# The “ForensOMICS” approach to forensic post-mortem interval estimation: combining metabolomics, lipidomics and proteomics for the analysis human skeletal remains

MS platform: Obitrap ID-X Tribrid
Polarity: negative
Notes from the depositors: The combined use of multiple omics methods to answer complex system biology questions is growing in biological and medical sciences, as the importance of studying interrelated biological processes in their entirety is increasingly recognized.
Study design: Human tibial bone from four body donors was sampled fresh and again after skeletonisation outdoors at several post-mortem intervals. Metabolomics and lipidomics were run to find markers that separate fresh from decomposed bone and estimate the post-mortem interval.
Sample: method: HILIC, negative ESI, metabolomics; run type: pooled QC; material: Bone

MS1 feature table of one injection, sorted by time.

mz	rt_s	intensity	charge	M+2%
508.347	763	5.5e4	1	-
1055.773	763	5.4e4	1	36
560.347	763	5.2e4	-	-
831.560	763	4.7e4	-	-
708.824	763	4.4e4	-	-
520.908	764	1.2e5	-	-
582.878	764	1.1e5	-	-
394.261	764	6.3e4	1	-
646.853	764	4.8e4	-	-
797.591	764	4.6e4	1	-
578.866	764	7.7e4	-	-
411.268	764	5.0e4	-	-
514.891	765	1.8e5	-	-
412.121	765	7.6e4	1	-
508.874	766	9.4e4	-	-
825.803	768	5.1e4	1	22
359.261	769	5.0e4	-	-
903.762	770	4.7e4	-	-
929.777	771	4.6e4	1	-
945.646	781	8.5e4	1	41
894.649	781	6.5e4	1	34
650.865	785	7.8e4	-	-
409.289	786	4.8e4	-	-
640.836	787	6.3e4	-	-
718.853	788	4.6e4	-	-
708.824	788	4.4e4	-	-
648.368	788	6.6e4	-	-
646.853	788	5.2e4	-	-
1070.729	788	4.8e4	-	-
432.863	788	4.7e4	-	-
979.672	789	1.7e5	-	-
936.696	789	9.4e4	1	37
588.895	789	7.8e4	-	-
578.866	789	7.1e4	-	-
1049.797	789	6.8e4	1	-
911.677	789	2.4e5	-	-
1091.844	789	8.4e4	-	-
753.545	789	8.1e4	1	-
913.678	790	5.5e4	1	-
1092.846	791	6.8e4	1	60
873.607	791	6.3e4	1	25
644.848	791	6.1e4	-	-
873.699	791	5.1e4	1	-
481.329	792	2.2e5	1	41
977.757	792	1.8e5	1	68
980.675	792	1.5e5	-	-
912.678	792	1.5e5	-	-
987.693	792	1.3e5	1	42
795.592	792	1.1e5	1	48
508.347	792	8.8e4	1	-
831.560	792	6.5e4	-	-
1069.730	792	5.5e4	-	-
500.850	792	4.9e4	-	-
1051.797	792	4.6e4	-	-
755.544	792	4.4e4	-	-
439.282	792	8.8e4	1	-
368.245	793	1.3e5	-	-
568.836	793	5.1e4	-	-
411.268	794	6.5e4	1	-
572.849	794	9.3e4	-	-
879.850	795	4.9e4	1	-
854.836	795	4.5e4	-	-
853.834	796	5.2e4	-	-
936.696	813	8.5e4	1	-
1079.838	814	4.7e4	-	-
911.677	815	2.4e5	-	-
913.678	815	6.8e4	1	-
912.678	816	1.3e5	-	-
987.693	816	1.1e5	1	-
1077.835	820	8.3e4	-	-
907.881	822	9.9e4	-	-
908.885	824	6.6e4	1	-
881.866	824	7.9e4	1	30
1056.776	834	5.6e4	-	-
1180.852	834	4.5e4	-	-
1078.837	834	8.1e4	-	-
989.789	835	1.6e5	1	-
978.760	836	1.9e5	-	-
1055.773	836	7.0e4	-	-
979.758	837	1.7e5	1	27
1110.856	846	6.0e4	-	-
935.912	847	6.4e4	-	-
909.897	852	5.7e4	1	29
1109.854	861	7.5e4	-	-
1111.854	862	5.3e4	-	-
1119.881	867	1.6e5	1	54
